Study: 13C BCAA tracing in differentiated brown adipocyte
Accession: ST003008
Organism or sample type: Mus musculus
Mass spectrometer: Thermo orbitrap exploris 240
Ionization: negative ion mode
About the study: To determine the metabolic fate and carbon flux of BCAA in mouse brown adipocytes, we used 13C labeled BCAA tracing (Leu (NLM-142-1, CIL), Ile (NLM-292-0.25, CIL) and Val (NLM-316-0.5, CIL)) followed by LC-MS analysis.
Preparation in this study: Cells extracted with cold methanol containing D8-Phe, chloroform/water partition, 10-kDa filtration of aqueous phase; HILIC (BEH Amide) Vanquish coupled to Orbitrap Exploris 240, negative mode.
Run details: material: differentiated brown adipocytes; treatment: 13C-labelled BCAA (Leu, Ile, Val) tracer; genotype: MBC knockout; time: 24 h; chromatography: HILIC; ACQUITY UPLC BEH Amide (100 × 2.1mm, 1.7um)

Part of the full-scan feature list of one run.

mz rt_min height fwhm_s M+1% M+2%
313.9311 7.79 4.0e5 4 - -
236.9531 7.79 2.1e5 7 - -
613.1403 7.79 2.0e5 4 - -
223.0200 7.79 1.9e5 7 - -
208.9346 7.79 1.8e5 5 - -
232.9791 7.79 1.6e5 7 - -
154.9474 7.79 1.3e5 6 - -
146.9660 7.79 1.2e5 5 - -
283.0287 7.79 1.1e5 7 - -
246.9813 7.79 1.0e5 6 - -
299.0064 7.79 9.7e4 7 - -
232.9251 7.79 9.1e4 8 - -
173.9574 7.79 8.6e4 6 - -
237.9502 7.79 7.2e4 5 - -
180.0639 7.79 7.2e4 8 - -
323.0288 7.80 2.2e5 5 11 -
88.9880 7.83 8.2e5 5 - -
314.9654 7.83 3.5e5 5 - -
314.0137 7.83 3.1e5 6 - -
319.0437 7.83 1.8e5 5 - -
216.9575 7.83 1.7e5 6 - -
288.9497 7.83 1.6e5 20 - -
294.9350 7.83 1.3e5 6 - -
603.0751 7.83 1.2e5 3 - -
621.0855 7.83 1.1e5 4 26 -
301.0332 7.83 1.1e5 4 - -
305.0450 7.83 9.5e4 6 19 -
312.8556 7.83 8.3e4 6 - -
313.9691 7.83 8.2e4 6 - -
300.0492 7.83 6.5e4 7 - -
191.0197 7.84 9.0e5 6 12 10
78.9590 7.84 8.6e5 3 - -
96.9696 7.84 6.8e5 4 - -
443.0461 7.84 6.5e5 3 - -
192.0180 7.84 4.3e5 3 - -
566.1234 7.84 4.1e5 6 32 24
154.9751 7.84 3.9e5 5 - -
118.9986 7.84 3.4e5 3 - -
654.0826 7.84 2.8e5 3 - -
288.0060 7.84 2.4e5 4 - -
776.0838 7.84 2.3e5 3 - -
232.9524 7.84 2.0e5 4 - -
798.0662 7.84 1.9e5 3 - -
465.0280 7.84 1.9e5 3 - -
676.0646 7.84 1.4e5 3 - -
174.9374 7.84 1.2e5 3 - -
307.9966 7.84 1.0e5 4 - -
247.9844 7.84 1.0e5 5 - -
248.9837 7.84 8.8e4 5 - -
291.0835 7.84 7.9e4 2 - -
120.9809 7.84 7.8e4 3 - -
329.9877 7.84 7.5e4 5 - -
351.9688 7.84 7.4e4 3 - -
270.9255 7.84 6.9e4 3 - -
205.0354 7.85 1.1e6 6 12 -
207.0421 7.85 7.9e5 6 - -
236.9880 7.85 6.5e5 7 - -
303.0835 7.85 1.7e5 3 - -
235.9916 7.85 1.6e5 7 - -
378.9945 7.85 1.2e5 3 - -
310.9299 7.85 1.1e5 5 - -
396.0163 7.85 1.0e5 6 - -
312.0192 7.85 7.9e4 7 - -
820.0483 7.85 6.6e4 4 - -
309.8561 7.85 6.5e4 5 - -
132.0303 7.87 3.2e5 8 - -
455.0472 7.87 1.0e5 4 - -
211.0555 7.87 8.3e4 6 - -
127.0311 7.87 8.1e4 6 - -
347.0392 7.87 7.1e4 5 - -
236.0234 7.88 5.3e5 4 8 -
587.0300 7.88 3.2e5 6 20 -
129.0194 7.88 1.4e5 4 - -
189.0405 7.88 1.1e5 4 - -
297.0036 7.88 9.6e4 4 - -
445.0529 7.90 1.0e6 3 14 -
289.0679 7.90 4.6e5 3 - -
467.0349 7.90 2.3e5 3 - -
271.0573 7.90 1.2e5 3 - -
260.0412 7.90 8.0e4 3 - -
175.0248 7.91 3.8e5 4 - -
119.0350 7.91 3.7e5 11 - -
359.0638 7.92 4.5e5 4 18 10
441.0672 7.92 1.4e5 4 16 -
210.9316 7.97 9.3e4 29 - -
354.0608 7.98 7.4e5 3 15 13
376.0428 7.98 2.0e5 3 17 -
398.0248 7.98 8.8e4 4 - -
588.0753 7.99 1.9e5 3 - -
247.9900 7.99 7.0e4 17 - -
278.0006 8.01 3.2e5 14 - -
154.0622 8.01 2.0e5 24 - -
173.9575 8.01 1.4e5 29 16 -
196.9943 8.01 1.3e5 29 - -
305.0232 8.01 9.6e4 22 13 -
313.9311 8.02 5.7e5 15 18 11
232.9791 8.02 2.3e5 27 - -
223.0200 8.02 2.1e5 31 8 -
146.9660 8.02 1.6e5 11 - -
232.9247 8.02 1.3e5 22 - -
246.9812 8.02 1.2e5 22 - -
181.0094 8.02 8.4e4 20 - -
237.9501 8.02 8.0e4 23 - -
143.9914 8.02 6.9e4 21 - -
208.9346 8.03 2.3e5 28 - -
259.0225 8.03 1.1e5 7 - -
263.0126 8.03 8.5e4 20 - -
580.0589 8.03 6.5e4 5 - -
117.0194 8.06 5.4e5 5 10 9
677.1129 8.06 1.1e5 3 - -
174.9548 8.06 8.6e4 26 - -
448.0039 8.06 7.7e4 7 - -
426.0219 8.08 3.5e5 7 11 -
161.0091 8.08 2.9e5 5 11 12
166.9750 8.08 2.0e5 3 - -
184.9857 8.08 8.7e4 16 - -
112.9856 8.09 5.8e5 7 - -
232.9525 8.09 3.5e5 7 - -
261.0729 8.09 1.6e5 4 - -
176.9570 8.09 1.1e5 6 - -
154.9751 8.10 1.0e6 6 2 -
207.0421 8.10 4.9e5 9 - -
209.0488 8.10 3.1e5 7 - -
101.0244 8.10 2.7e5 7 - -
210.0522 8.10 1.3e5 31 - -
258.9601 8.10 8.7e4 6 - -
338.0666 8.12 2.3e5 3 - -
194.0297 8.12 1.5e5 3 - -
247.0572 8.12 1.4e5 3 - -
362.0502 8.12 7.6e4 4 - -
196.9761 8.13 2.5e5 3 - -
118.0146 8.13 9.9e4 3 - -
282.9578 8.13 9.2e4 20 - -
96.9696 8.15 6.0e5 6 - -
178.9726 8.15 2.3e5 6 - -
158.9935 8.15 1.7e5 4 - -
233.9575 8.15 6.6e4 5 - -
209.0488 8.16 2.9e5 4 - -
191.0250 8.16 1.5e5 10 - -
412.0682 8.16 1.0e5 3 - -
317.0281 8.16 7.3e4 3 - -
216.9285 8.17 6.7e4 14 - -
119.0350 8.19 4.3e5 13 - -
260.9758 8.19 1.5e5 19 - -
191.0141 8.19 1.5e5 11 - -
111.0088 8.20 4.8e5 8 - -
87.0087 8.20 2.2e5 5 8 -
289.1156 8.20 1.1e5 3 - -
189.0042 8.20 1.1e5 5 - -
402.9945 8.20 9.9e4 7 - -
292.9947 8.20 7.9e4 3 - -
112.9856 8.21 6.0e5 13 - -
441.0329 8.21 8.2e4 4 - -
202.0837 8.21 6.8e4 19 - -
140.0118 8.23 2.6e5 3 - -
134.0472 8.23 1.1e5 73 - -
304.0182 8.23 8.0e4 8 - -
610.1132 8.23 7.3e4 4 - -
237.9886 8.23 6.5e4 7 - -
235.9536 8.24 8.4e5 6 6 -
222.0149 8.24 1.7e5 7 - -
259.0225 8.25 2.0e5 4 - -
205.0353 8.27 6.9e5 16 - -
154.9751 8.27 3.7e5 3 - -
601.0094 8.27 3.7e5 3 - -
292.9470 8.27 3.5e5 3 - -
372.9704 8.27 2.7e5 10 - -
173.0091 8.27 2.3e5 29 - -
87.0087 8.27 2.2e5 7 - -
293.9973 8.27 1.3e5 9 - -
195.0332 8.27 1.3e5 10 - -
202.0847 8.27 7.8e4 29 - -
101.0244 8.28 2.8e5 53 - -
134.0472 8.28 1.1e5 4 - -
425.0805 8.28 7.5e4 6 - -
179.0381 8.29 1.5e5 17 - -
111.0200 8.31 1.0e5 107 - -
237.9500 8.31 7.0e4 4 - -
587.9793 8.35 5.0e5 4 24 11
527.9708 8.35 5.0e5 4 10 -
209.0488 8.35 3.2e5 12 - -
263.4754 8.35 2.2e5 3 16 -
293.4861 8.35 1.9e5 3 - -
609.9611 8.35 1.9e5 4 26 13
422.0872 8.35 1.7e5 2 - -
232.9525 8.35 1.7e5 11 - -
549.9528 8.35 1.4e5 4 - -
625.9484 8.35 7.1e4 2 - -
201.0255 8.36 8.3e5 30 - -
234.9415 8.36 5.4e5 4 - -
314.9654 8.36 1.6e5 15 - -
174.9924 8.36 9.5e4 127 - -
136.9646 8.38 3.5e5 16 - -
191.0153 8.38 1.3e5 9 16 -
400.9555 8.39 8.6e4 2 - -
195.9058 8.40 5.0e5 25 - -
521.9835 8.40 1.8e5 5 - -
202.0724 8.40 7.2e4 13 - -
611.1449 8.42 9.2e5 3 35 26
119.0350 8.42 4.1e5 19 - -
236.9880 8.42 2.7e5 16 - -
305.0689 8.42 2.4e5 3 29 -
313.9240 8.42 2.1e5 4 - -
633.1272 8.42 1.9e5 3 24 29
667.0648 8.42 1.3e5 3 - -
655.1093 8.42 6.7e4 3 - -
242.0800 8.43 3.0e5 9 9 -
96.9696 8.44 5.3e5 7 - -
482.9613 8.44 5.2e5 3 13 -
209.0488 8.44 3.4e5 11 - -
372.9605 8.44 3.4e5 4 - -
520.9996 8.44 2.9e5 4 - -
502.9889 8.44 2.0e5 3 12 -
503.9728 8.44 1.7e5 4 - -
168.0431 8.44 1.2e5 10 - -
564.9520 8.44 1.0e5 3 - -
602.9901 8.44 1.0e5 4 - -
206.0388 8.44 1.0e5 14 - -
196.8948 8.44 9.9e4 14 - -
454.9514 8.44 9.5e4 2 - -
542.9813 8.44 9.5e4 4 - -
504.9435 8.44 8.8e4 3 - -
112.0122 8.44 8.5e4 14 - -
394.9425 8.44 7.5e4 4 - -
294.9935 8.46 4.8e5 15 - -
372.9703 8.46 4.7e5 10 10 12
96.9601 8.46 2.6e5 13 - -
252.9243 8.46 2.3e5 16 - -
371.9740 8.46 1.2e5 9 - -
373.9445 8.46 7.9e4 4 - -
270.9255 8.46 7.1e4 8 - -
450.9479 8.46 6.7e4 8 - -
112.9856 8.47 6.3e5 11 - -
298.9130 8.47 3.5e5 3 - -
174.9469 8.47 3.2e5 18 - -
316.9236 8.47 2.0e5 3 - -
518.9839 8.47 1.4e5 5 - -
330.9018 8.47 1.0e5 16 - -
372.9129 8.47 7.9e4 3 - -
235.9916 8.47 7.0e4 16 - -
116.9286 8.49 4.8e5 39 - -
134.0473 8.49 1.3e5 43 - -
191.0268 8.50 9.3e4 12 - -
497.9723 8.50 8.9e4 4 - -
481.9771 8.50 8.7e4 3 - -
141.0170 8.51 1.0e6 7 - -
234.9138 8.51 1.0e5 16 - -
312.8912 8.51 7.0e4 15 - -
346.9335 8.51 6.8e4 3 - -
136.9646 8.54 1.0e6 4 3 2
314.9080 8.54 3.8e5 3 - -
310.9300 8.54 2.7e5 5 - -
336.8775 8.54 1.7e5 4 - -
388.9067 8.54 1.5e5 6 17 -
176.9359 8.54 1.2e5 5 - -
336.8900 8.54 1.1e5 3 - -
135.9451 8.54 1.1e5 24 - -
143.9156 8.54 7.7e4 18 - -
112.9856 8.55 6.1e5 4 - -
273.8908 8.55 6.6e4 11 - -
192.9114 8.57 2.6e5 23 - -
179.0381 8.57 1.5e5 6 - -
195.9058 8.58 8.5e5 12 9 4
273.8832 8.58 2.5e5 18 8 -
274.8801 8.60 8.7e4 16 - -
116.9286 8.64 6.4e5 10 - -
117.9287 8.64 8.6e4 90 - -
270.0031 8.64 6.6e4 54 - -
112.9856 8.65 6.0e5 6 - -
196.9045 8.65 7.5e4 22 - -
338.8922 8.68 9.4e4 15 - -
232.9791 8.71 7.1e5 9 - -
154.9474 8.71 5.1e5 9 - -
255.1076 8.72 6.6e5 5 8 -
154.0622 8.72 1.9e5 15 - -
337.1108 8.72 1.6e5 6 - -
315.1163 8.72 1.1e5 5 - -
369.1976 8.72 9.7e4 4 - -
131.0827 8.72 9.2e4 4 - -
397.1188 8.72 8.5e4 5 - -
347.2155 8.72 6.9e4 2 - -
293.0634 8.72 6.7e4 6 - -
271.0815 8.72 6.7e4 5 - -
166.9837 8.73 2.6e5 13 - -
73.0295 8.75 2.5e5 29 - -
179.0381 8.75 1.9e5 12 - -
154.9474 8.79 6.3e5 5 - -
173.9575 8.79 4.7e5 12 - -
145.0983 8.80 7.0e5 2 8 -
119.0350 8.80 4.1e5 16 - -
319.0636 8.81 5.9e5 4 - -
196.9943 8.81 4.1e5 13 - -
227.1014 8.81 3.2e5 7 10 -
287.1100 8.81 1.5e5 5 - -
309.1048 8.81 9.9e4 5 - -
369.1126 8.81 9.7e4 5 - -
146.9660 8.81 8.1e4 12 - -
313.1859 8.81 6.5e4 3 - -
278.0006 8.83 4.8e5 78 - -
166.9837 8.83 2.9e5 6 - -
355.9774 8.86 1.0e5 76 - -
202.0264 8.90 1.8e5 94 - -
154.9474 8.91 5.7e5 4 - -
73.0295 8.91 2.5e5 9 - -
202.0835 8.91 8.0e4 19 - -
172.9614 8.91 7.8e4 8 - -
196.9943 8.92 3.7e5 4 - -
304.1880 8.92 6.6e4 4 - -
112.9856 8.94 6.6e5 26 - -
116.9286 8.94 6.3e5 25 - -
323.1462 8.94 6.7e4 5 - -
236.9531 8.95 3.7e5 94 - -
195.9058 8.97 6.1e5 10 - -
154.9474 8.97 5.9e5 4 - -
119.0350 8.97 4.1e5 7 - -
192.9114 8.97 2.2e5 15 - -
179.0381 8.97 1.9e5 12 - -
196.9943 8.98 3.5e5 3 - -
88.0404 8.99 2.0e5 12 - -
203.0231 9.01 2.1e5 95 - -
196.9943 9.02 3.7e5 4 - -
174.9550 9.03 3.1e5 3 - -
365.0312 9.03 2.0e5 81 - -
247.9900 9.03 1.9e5 79 - -
295.9205 9.03 9.4e4 79 - -
119.0350 9.05 4.0e5 4 - -
173.9575 9.06 5.1e5 19 - -
88.0404 9.06 2.1e5 62 - -
121.0295 9.08 1.4e5 215 - -
447.0346 9.09 9.0e4 67 - -
195.9058 9.13 6.2e5 9 - -
196.9943 9.14 4.3e5 19 - -
173.9574 9.17 5.4e5 4 - -
154.9474 9.19 6.6e5 22 - -
179.0381 9.21 1.9e5 11 - -
173.9575 9.23 5.2e5 4 - -
166.9837 9.23 3.5e5 9 - -
173.9574 9.28 5.4e5 3 - -
116.9286 9.31 5.5e5 7 - -
283.0287 9.32 4.2e5 83 - -
179.0381 9.32 2.0e5 7 - -
126.9051 9.34 1.6e5 102 - -
195.9058 9.35 6.2e5 18 - -
179.0381 9.39 1.8e5 4 - -
202.0738 9.39 6.8e4 7 - -
285.0263 9.39 6.7e4 72 - -
305.0233 9.40 9.9e4 89 - -
154.9474 9.45 7.5e5 8 - -
179.0381 9.47 2.1e5 7 - -
195.9058 9.49 6.0e5 4 - -
173.9575 9.49 5.9e5 11 - -
364.8888 9.50 7.8e4 56 28 -
116.9286 9.51 5.6e5 12 - -
73.0295 9.51 2.6e5 10 - -
192.9114 9.54 2.0e5 30 - -
392.9074 9.54 6.8e4 67 - -
154.9474 9.57 7.3e5 6 - -
133.0143 9.57 6.7e5 15 - -
350.8600 9.57 2.0e5 74 - -
196.9943 9.58 4.7e5 18 - -
119.0350 9.58 4.4e5 21 - -
151.0636 9.61 7.2e4 5 - -
89.0256 9.61 7.1e4 4 - -
112.9856 9.62 6.8e5 36 - -
288.9091 9.62 1.8e5 62 - -
292.9460 9.64 1.8e5 74 - -
154.9474 9.66 7.8e5 7 - -
227.0050 9.68 2.6e5 88 - -
287.9117 9.68 6.8e4 57 - -
75.0088 9.69 2.5e5 122 - -
179.0381 9.69 2.1e5 10 - -
263.0126 9.69 7.3e4 88 - -
166.9837 9.70 3.6e5 10 - -
237.9503 9.72 1.5e5 85 - -
315.9280 9.73 1.6e5 80 - -
166.9837 9.77 3.8e5 4 - -
174.9547 9.79 4.2e5 48 - -
314.9308 9.79 2.7e5 81 - -
683.2679 9.79 1.1e5 10 25 -
133.0143 9.80 5.7e5 11 - -
196.9943 9.80 4.5e5 13 - -
391.9079 9.80 2.7e5 67 - -
299.0065 9.80 1.6e5 68 12 -
233.9787 9.81 1.3e5 81 - -
155.9470 9.81 8.4e4 83 16 -
381.0093 9.81 8.2e4 66 - -
119.0350 9.83 4.5e5 12 - -
179.0381 9.83 2.3e5 7 - -
325.9675 9.83 7.1e4 74 - -
171.1027 9.83 6.9e4 139 - -
174.9550 9.84 3.9e5 3 - -
123.9021 9.84 8.6e4 66 - -
232.9247 9.86 1.1e6 76 - -
174.9621 9.86 1.0e5 77 - -
244.9611 9.86 7.7e4 69 - -
166.9837 9.87 3.7e5 21 - -
202.0848 9.87 6.9e4 15 - -
234.9759 9.88 1.2e5 76 - -
114.9363 9.88 9.2e4 64 - -
154.9474 9.90 7.7e5 14 - -
